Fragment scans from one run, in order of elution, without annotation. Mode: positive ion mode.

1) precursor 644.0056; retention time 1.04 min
324.9099  60.8; 456.0020  55.5; 458.7384  48.5; 476.0005  42.1
505.2407  43.8; 538.0090  46.2; 602.0413  100.0; 602.2366  48.5
603.0263  67.2; 638.0020  64.9

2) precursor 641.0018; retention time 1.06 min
359.2451  23.2; 517.9977  34.1; 518.0500  22.4; 540.0030  36.4
540.0443  22.4; 602.0053  100.0; 602.0316  100.0; 603.0637  45.6
630.9728  27.8; 641.0068  49.6

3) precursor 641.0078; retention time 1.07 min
250.9283  26.1; 345.0399  15.0; 400.8385  14.3; 406.8490  12.0
408.1145  12.8; 602.0137  100.0; 603.0252  26.3; 620.0789  14.0
631.0010  21.6; 637.9955  19.0

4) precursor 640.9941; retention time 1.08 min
290.1505  25.4; 299.0807  23.0; 300.9957  26.5; 318.3567  28.0
416.9477  29.8; 517.9891  47.5; 521.9621  26.9; 601.9749  31.6
602.0510  100.0; 603.0031  25.4

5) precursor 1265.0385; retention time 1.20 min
412.9794  8.6; 581.2330  9.6; 603.7542  10.6; 620.9882  9.2
622.0410  12.3; 627.6849  10.2; 644.0331  100.0; 823.9746  14.6
865.9190  11.1; 1107.2545  8.4

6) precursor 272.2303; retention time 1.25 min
100.1096  54.3; 101.1149  22.3; 180.1207  8.0; 196.0329  7.0
209.1613  61.1; 210.1663  27.7; 227.1757  100.0; 228.1795  18.1
228.2164  7.7; 240.0024  8.5

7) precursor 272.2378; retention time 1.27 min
100.1111  100.0; 101.1167  13.2; 123.0728  6.9; 139.0869  11.5
209.1695  53.9; 210.1614  9.1; 210.1879  6.2; 211.1678  5.5
227.1713  48.6; 228.1870  11.5

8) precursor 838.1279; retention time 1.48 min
144.0777  34.8; 217.0934  25.1; 482.3396  9.6; 516.8282  9.3
621.9539  20.3; 622.0394  100.0; 623.0686  17.9; 643.9714  9.5
644.0292  9.3; 644.0660  12.0

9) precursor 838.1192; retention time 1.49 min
144.0799  32.6; 145.0514  7.6; 217.1055  29.9; 218.1169  10.9
258.9862  9.5; 540.0046  9.8; 622.0448  100.0; 623.0604  29.7
644.0248  7.5; 695.9678  10.5

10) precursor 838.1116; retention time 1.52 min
144.0756  7.5; 217.0974  28.7; 218.1083  3.5; 540.0023  3.5
622.0299  100.0; 622.2437  3.2; 623.0323  20.8; 643.9976  9.1

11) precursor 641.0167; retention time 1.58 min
253.0295  26.5; 472.9395  19.0; 522.0068  31.0; 539.9773  29.3
582.0267  27.9; 601.9482  27.9; 602.0272  100.0; 602.9389  29.1
603.0168  33.3; 636.8706  18.4

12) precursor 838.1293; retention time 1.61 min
143.0903  4.2; 144.0781  20.9; 146.0779  4.1; 217.0886  11.0
218.1015  4.8; 565.7412  3.5; 622.0345  100.0; 623.0275  11.4
624.0156  3.8; 644.0057  15.0

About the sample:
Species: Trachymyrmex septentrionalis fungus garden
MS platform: maXis
Material: fungus garden
Latitude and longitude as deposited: 34.58 N, 78.45 W
Method: reverse phase C18, ESI positive, maXis Q-TOF
Extract: dichloromethane-methanol 2:1
Data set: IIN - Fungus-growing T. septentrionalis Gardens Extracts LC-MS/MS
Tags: Trachymyrmex septentrionalis, Fungus-growing ants
Accession: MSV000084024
